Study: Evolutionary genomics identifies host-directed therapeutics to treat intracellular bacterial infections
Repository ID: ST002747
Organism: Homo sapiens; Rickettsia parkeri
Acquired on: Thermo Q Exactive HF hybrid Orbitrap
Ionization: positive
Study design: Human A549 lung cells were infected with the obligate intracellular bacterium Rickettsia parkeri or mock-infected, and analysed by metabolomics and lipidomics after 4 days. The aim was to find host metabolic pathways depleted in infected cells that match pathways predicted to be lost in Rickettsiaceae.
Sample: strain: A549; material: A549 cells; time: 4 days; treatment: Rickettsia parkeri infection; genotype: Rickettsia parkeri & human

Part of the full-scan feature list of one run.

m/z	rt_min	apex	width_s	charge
83.0603	4.04	1.3e6	3	-
114.0913	4.06	1.1e6	5	-
83.0603	4.09	1.2e6	3	-
162.0583	4.09	5.8e5	35	1
64.0159	4.09	3.2e5	79	-
80.0495	4.12	1.5e6	10	-
83.0604	4.13	1.2e6	5	-
184.0580	4.13	2.3e5	16	-
205.0641	4.14	2.2e6	40	-
196.1611	4.14	2.8e5	8	-
100.0757	4.15	2.8e6	7	-
114.0914	4.15	1.2e6	7	-
198.0872	4.15	5.5e5	13	-
122.0964	4.15	5.3e5	160	-
61.0398	4.17	1.3e6	14	-
116.0706	4.17	1.2e6	6	-
100.0757	4.18	2.6e6	2	-
116.0706	4.21	1.0e6	2	-
114.1277	4.23	2.8e5	25	-
84.0808	4.24	8.5e5	15	-
214.1011	4.26	4.6e5	8	-
77.0391	4.26	3.3e5	31	-
100.0757	4.29	2.7e6	7	-
114.0913	4.29	1.1e6	7	-
196.1589	4.29	2.9e5	38	-
196.1611	4.29	2.3e5	2	-
60.0639	4.30	2.9e5	13	-
214.1014	4.31	4.4e5	4	-
100.0757	4.33	2.6e6	2	-
61.0399	4.34	9.7e5	4	-
100.0757	4.35	2.6e6	13	-
196.0967	4.35	5.1e5	5	-
61.0398	4.38	1.3e6	13	-
83.0604	4.38	1.4e6	7	-
116.0706	4.38	1.1e6	16	-
70.0652	4.38	3.7e5	38	-
178.0800	4.38	2.5e5	8	-
196.1611	4.39	2.6e5	6	-
216.9056	4.40	1.1e6	15	1
146.0270	4.40	1.0e6	25	-
152.0706	4.40	6.1e5	15	-
235.1108	4.40	4.3e5	7	-
259.9302	4.40	4.1e5	12	-
257.9322	4.40	4.0e5	11	-
274.8298	4.40	2.3e5	9	-
214.1007	4.41	4.5e5	4	-
84.0808	4.42	1.2e6	10	-
77.0390	4.42	3.4e5	6	-
218.9035	4.42	1.0e6	15	-
214.0800	4.44	5.1e5	19	-
196.1797	4.44	2.3e5	7	-
77.0390	4.45	3.4e5	2	-
104.1070	4.45	3.0e5	7	-
214.1053	4.45	2.5e5	3	-
80.0495	4.46	1.1e6	9	-
84.0808	4.46	1.3e6	4	-
786.5999	4.47	3.6e5	10	-
172.0968	4.47	2.6e5	13	-
214.1000	4.50	6.0e5	7	-
214.1016	4.50	5.5e5	5	-
760.5845	4.51	1.8e6	8	1
758.5688	4.51	5.2e5	8	-
77.0390	4.51	3.8e5	3	-
355.0632	4.51	2.3e5	5	-
718.5737	4.52	3.5e5	8	-
74.0984	4.53	1.1e6	4	-
74.1080	4.53	3.3e5	3	-
733.5568	4.55	6.8e5	6	-
83.0603	4.56	1.7e6	3	-
100.0757	4.57	2.6e6	7	-
732.5532	4.57	1.6e6	5	-
113.9637	4.57	1.3e6	110	-
61.0398	4.57	1.2e6	5	-
233.0589	4.57	1.0e6	12	-
343.2953	4.57	9.7e5	8	1
734.5673	4.57	5.2e5	5	1
226.0119	4.57	3.4e5	28	-
200.9957	4.57	3.3e5	15	-
746.6047	4.57	2.7e5	10	-
84.0808	4.58	1.7e6	2	-
75.0935	4.58	3.2e5	18	-
217.1545	4.59	1.2e6	6	1
98.5120	4.59	1.0e6	9	-
706.5382	4.59	4.1e5	7	-
80.0495	4.60	1.0e6	15	-
77.0390	4.61	3.4e5	4	-
84.0808	4.62	1.6e6	4	-
328.9150	4.62	7.9e5	17	1
95.0855	4.62	2.5e5	32	-
221.0953	4.63	1.3e6	4	1
139.9632	4.63	3.9e5	39	-
199.9751	4.63	3.2e5	19	-
247.1651	4.63	2.8e5	4	-
196.1800	4.63	2.3e5	6	-
138.9953	4.64	2.3e6	45	-
118.1226	4.64	2.3e6	2	-
83.0604	4.64	1.7e6	3	-
114.0913	4.64	1.4e6	19	-
97.9687	4.64	1.0e6	9	-
287.8885	4.64	4.7e5	24	-
140.9616	4.64	4.4e5	35	-
354.9317	4.64	2.4e5	16	-
110.0200	4.65	2.0e6	24	-
132.1019	4.65	1.6e6	10	1
180.9897	4.65	1.4e6	39	-
181.9882	4.65	1.2e6	40	-
224.0116	4.65	6.7e5	17	-
189.0733	4.65	2.7e5	17	-
132.0655	4.65	2.5e5	10	-
302.2071	4.67	4.7e5	6	-
229.1546	4.67	2.8e5	5	-
61.0398	4.67	1.2e6	3	-
300.2894	4.67	2.4e5	4	-
213.9827	4.67	2.4e5	18	-
84.0808	4.68	1.9e6	4	-
98.5120	4.69	1.1e6	7	-
116.0818	4.69	2.8e5	38	-
77.0390	4.70	3.7e5	3	-
97.9687	4.71	1.0e6	16	-
84.0808	4.73	2.5e6	2	-
83.0603	4.73	2.3e6	6	-
114.0913	4.73	1.4e6	7	-
60.0445	4.73	1.3e6	10	-
192.1593	4.73	1.2e6	17	-
399.2597	4.73	3.2e5	7	-
214.0772	4.73	8.0e5	48	-
214.0800	4.73	6.9e5	11	-
232.2099	4.74	2.2e5	5	-
316.2227	4.75	4.1e5	8	1
214.1051	4.75	3.1e5	13	-
236.1504	4.75	1.2e6	7	-
137.0394	4.75	7.0e5	7	-
274.2739	4.75	5.1e5	13	-
214.1014	4.77	7.2e5	17	-
216.0945	4.77	5.0e5	72	-
77.0390	4.77	4.9e5	5	-
214.0738	4.77	3.0e5	20	-
214.0702	4.77	2.5e5	5	-
214.0318	4.77	2.3e5	11	-
97.0760	4.77	7.9e5	21	-
196.1798	4.77	2.3e5	2	-
100.0757	4.78	2.6e6	16	-
123.0552	4.78	1.8e6	25	-
339.1774	4.78	6.6e5	5	1
137.0158	4.78	3.0e5	10	-
110.0200	4.79	1.9e6	33	-
98.5120	4.79	1.3e6	23	-
224.2007	4.79	3.1e5	5	-
137.0507	4.79	6.1e5	7	-
137.0650	4.79	2.8e5	11	-
137.0765	4.79	2.5e5	4	-
114.0913	4.80	1.5e6	4	-
60.0446	4.80	1.2e6	7	-
137.0516	4.80	7.4e5	9	-
345.0014	4.80	3.4e5	19	-
111.0917	4.80	2.7e5	9	-
196.1798	4.80	2.3e5	4	-
137.0359	4.81	3.0e5	7	-
196.1590	4.81	2.6e5	14	-
104.0706	4.82	2.5e6	1	-
137.0409	4.82	7.5e5	2	-
166.0862	4.83	4.1e5	10	-
221.0954	4.84	3.4e5	5	-
95.0855	4.84	2.5e5	11	-
114.0680	4.85	6.8e5	5	-
116.1433	4.85	6.4e5	56	-
139.1229	4.85	2.4e5	22	-
200.1029	4.86	6.5e5	15	-
114.0703	4.86	3.0e5	8	-
222.9899	4.88	3.8e5	12	-
74.0601	4.88	2.6e5	22	-
83.0604	4.89	2.5e6	5	1
250.1046	4.89	2.1e6	10	1
300.1916	4.89	2.1e6	4	1
203.0484	4.89	1.6e6	11	-
230.1438	4.89	8.1e5	7	-
318.3001	4.89	7.6e5	11	1
227.1249	4.89	6.4e5	5	-
115.0632	4.89	5.5e5	9	-
119.0352	4.89	3.0e5	16	-
118.0820	4.89	2.8e5	10	-
253.1234	4.90	1.4e6	10	-
270.1195	4.90	6.9e5	11	-
113.1154	4.90	5.4e5	51	-
701.5586	4.90	5.3e5	12	1
315.2640	4.90	3.3e5	6	-
370.0291	4.90	3.0e5	13	-
99.0916	4.90	2.8e5	10	-
95.0855	4.90	2.8e5	17	-
233.1627	4.90	2.7e5	9	-
182.1036	4.92	8.0e5	19	-
77.0389	4.92	3.9e5	2	-
135.0844	4.92	3.1e5	12	-
60.0809	4.92	6.7e5	7	-
216.1129	4.92	3.4e5	5	-
84.0808	4.93	2.7e6	5	-
138.0428	4.95	2.1e6	18	1
325.1617	4.95	2.0e6	3	1
247.1651	4.95	1.5e6	5	1
175.0016	4.95	1.4e6	16	1
273.0841	4.95	1.3e6	17	-
295.0661	4.95	1.1e6	7	1
675.5434	4.95	7.8e5	10	1
302.1710	4.95	3.2e5	8	-
689.5583	4.95	3.1e5	6	-
137.0347	4.95	2.7e5	5	-
60.0575	4.95	2.3e5	8	-
494.0381	4.95	2.3e5	5	-
433.2443	4.95	1.2e6	8	1
137.0401	4.95	8.7e5	10	-
240.1090	4.95	7.9e5	9	-
236.9703	4.95	7.5e5	18	-
260.1854	4.95	6.2e5	10	1
288.1914	4.95	5.5e5	5	-
277.9969	4.95	4.7e5	18	-
137.0752	4.95	4.1e5	5	-
113.1155	4.95	3.8e5	12	-
183.0763	4.95	3.7e5	12	-
113.0345	4.95	2.7e5	11	-
214.0800	4.96	5.1e5	4	-
137.0551	4.96	4.3e5	6	-
458.0616	4.96	3.6e5	15	1
77.0390	4.96	3.1e5	2	-
137.0174	4.96	2.5e5	5	-
214.1466	4.96	2.2e5	31	-
67.0248	4.98	1.3e6	15	-
368.0285	4.98	1.2e6	18	-
67.0259	4.98	9.4e5	16	-
137.0523	4.98	8.6e5	4	-
363.0496	4.98	7.8e5	17	1
125.1073	4.98	5.7e5	44	-
195.0989	4.98	3.0e5	9	-
160.0311	4.98	2.6e5	19	-
196.1797	4.98	2.4e5	2	-
60.0575	4.98	2.3e5	3	-
60.0446	4.99	1.3e6	18	-
357.9999	4.99	2.5e5	7	-
100.0757	5.00	2.7e6	8	-
269.1009	5.00	1.3e6	17	-
314.2072	5.00	1.2e6	6	1
267.1340	5.00	5.6e5	3	-
316.2844	5.00	3.7e5	8	-
106.0863	5.00	3.5e5	31	-
77.0390	5.00	3.5e5	3	-
312.1109	5.00	3.2e5	8	-
434.3389	5.00	2.8e5	5	-
508.3759	5.01	2.6e5	8	-
134.1175	5.01	1.5e6	5	1
214.1010	5.01	5.0e5	4	-
214.1051	5.01	2.7e5	4	-
83.0604	5.04	2.7e6	2	-
100.0756	5.04	2.7e6	18	-
343.2953	5.04	6.7e5	3	1
258.1700	5.04	2.4e5	11	-
77.0390	5.07	4.7e5	5	-
95.0491	5.07	3.7e5	34	-
83.0604	5.08	2.4e6	15	-
86.0964	5.10	2.4e6	12	-
114.0913	5.10	1.3e6	39	-
265.1214	5.10	7.2e5	3	-
91.0542	5.10	3.1e5	3	-
89.5068	5.10	3.0e5	14	-
219.1742	5.10	2.7e5	4	-
213.9827	5.10	2.6e5	6	-
89.0419	5.10	2.3e5	3	-
288.1916	5.11	4.8e5	6	-
103.8087	5.11	4.3e5	3	-
87.0805	5.11	3.3e5	2	-
214.0325	5.11	2.9e5	9	-
110.5218	5.12	2.4e5	3	-
98.5121	5.12	1.0e6	5	-
119.0685	5.12	6.2e5	83	-
77.0389	5.12	4.3e5	2	-
104.1282	5.13	1.6e6	2	-
314.1464	5.13	3.5e5	4	-
92.0370	5.13	2.8e5	6	-
104.0991	5.14	2.6e6	2	-
61.0398	5.14	1.4e6	18	-
480.3447	5.14	1.2e6	10	1
104.1170	5.14	1.2e6	7	-
104.0948	5.14	1.1e6	6	-
114.1669	5.14	8.3e5	8	-
112.0505	5.14	7.4e5	14	-
187.1076	5.14	5.8e5	5	-
466.3293	5.14	4.1e5	7	-
210.0582	5.14	3.6e5	37	-
144.0655	5.14	2.7e5	6	-
433.2438	5.14	2.5e5	2	-
60.0810	5.14	8.7e5	4	-
190.0895	5.14	3.7e5	9	-
104.1249	5.16	2.1e6	2	-
114.1278	5.16	4.6e5	44	-
267.1339	5.16	4.1e5	3	-
228.1957	5.16	3.8e5	11	-
60.0576	5.16	3.0e5	9	-
295.2226	5.18	4.7e5	4	-
77.0388	5.18	3.6e5	3	-
174.9532	5.18	3.2e5	11	-
318.3000	5.18	2.7e5	6	-
107.1258	5.18	2.7e6	7	-
104.4060	5.18	1.2e6	3	-
97.9687	5.18	9.2e5	29	-
258.1083	5.18	6.5e5	7	-
148.1139	5.18	6.5e5	9	-
138.0914	5.18	3.5e5	9	-
207.2066	5.19	8.5e5	6	-
214.1010	5.19	5.9e5	4	-
196.1750	5.20	4.0e5	7	-
338.3417	5.20	3.9e5	5	-
198.1765	5.20	3.3e5	41	-
258.1700	5.20	2.3e5	3	-
104.1144	5.21	2.5e6	7	-
104.0991	5.21	2.1e6	3	-
93.0738	5.21	6.1e5	45	-
143.9591	5.21	3.2e5	2	-
212.0740	5.22	5.7e5	84	-
314.2071	5.22	4.0e5	6	-
64.0159	5.22	2.5e5	11	-
104.1198	5.23	8.0e5	7	-
77.0389	5.23	4.4e5	3	-
265.1215	5.23	3.2e5	3	-
216.0946	5.23	5.3e5	61	-
89.5068	5.23	2.9e5	4	-
159.0304	5.23	2.3e5	5	-
214.1018	5.24	7.3e5	2	-
155.1179	5.24	3.4e5	6	-
195.1227	5.24	2.6e5	19	-
492.3085	5.24	2.6e5	7	-
104.1280	5.25	9.8e5	2	-
701.5592	5.25	8.6e5	3	1
520.3397	5.25	5.9e5	14	-
502.2927	5.25	3.7e5	5	-
236.1127	5.25	3.0e5	9	-
730.5341	5.25	2.7e5	3	-
78.1735	5.25	2.3e5	4	-
300.1917	5.25	4.3e5	6	-
287.2328	5.25	4.3e5	5	-
689.5587	5.25	3.9e5	3	-
91.0542	5.25	2.9e5	5	-
88.1121	5.26	1.2e6	41	-
132.1019	5.26	1.2e6	27	-
204.0979	5.26	4.6e5	44	-
75.0998	5.26	3.2e5	21	-
103.1312	5.26	3.2e5	9	-
92.0369	5.26	2.5e5	57	-
675.5434	5.27	7.8e5	4	1
276.1264	5.27	3.9e5	8	-
438.2977	5.27	1.6e6	6	1
528.3929	5.27	4.9e5	6	-
77.0390	5.27	3.8e5	4	-
214.0772	5.28	6.6e5	56	-
60.0575	5.28	2.7e5	5	-
288.1917	5.29	2.3e5	3	-
159.1128	5.29	2.8e6	10	1
72.0808	5.29	9.6e5	10	-
224.9957	5.29	6.7e5	12	-
158.1539	5.30	1.4e6	10	-
131.1179	5.30	3.6e5	9	-
125.1073	5.31	2.6e5	35	-
100.0759	5.32	2.0e6	3	-
77.0390	5.32	3.2e5	2	-
83.0604	5.32	1.6e6	2	-
196.1799	5.32	2.5e5	3	-
510.3921	5.33	7.0e5	7	1
274.1759	5.34	1.7e6	5	-
508.3761	5.34	1.6e6	6	1
518.3219	5.34	3.8e5	5	1
77.0390	5.34	3.6e5	2	-
141.9586	5.35	2.8e6	3	-
84.0808	5.35	2.4e6	5	-
214.1051	5.35	2.6e5	5	-
466.2928	5.36	2.8e5	5	-
196.1801	5.36	2.5e5	3	-
112.1121	5.37	2.5e6	4	-
214.0848	5.37	1.1e6	3	-
191.0404	5.37	2.4e5	10	-
84.0808	5.38	2.4e6	6	-
88.0215	5.38	1.9e6	13	1
253.1181	5.38	1.3e6	3	1
480.3446	5.38	8.9e5	3	1
60.0639	5.38	8.5e5	14	-
452.2770	5.38	2.8e5	6	-
193.0525	5.38	2.3e5	10	-
214.1003	5.38	5.8e5	29	-
214.0738	5.38	2.8e5	10	-
100.0757	5.39	2.3e6	8	-
214.0800	5.39	6.3e5	9	-
193.0443	5.41	1.6e6	12	-
258.1699	5.41	1.3e6	5	1
482.3259	5.41	1.0e6	7	-
435.0088	5.41	2.4e5	10	-
114.1277	5.41	2.4e5	13	-
166.0723	5.41	9.7e5	10	-
174.0218	5.41	3.1e5	11	-
112.1120	5.43	2.5e6	5	-
83.0604	5.43	1.7e6	9	-
290.9730	5.43	5.4e5	13	1
362.1853	5.43	3.2e5	3	1
296.1578	5.43	2.9e5	5	-
275.1793	5.43	2.3e5	10	-
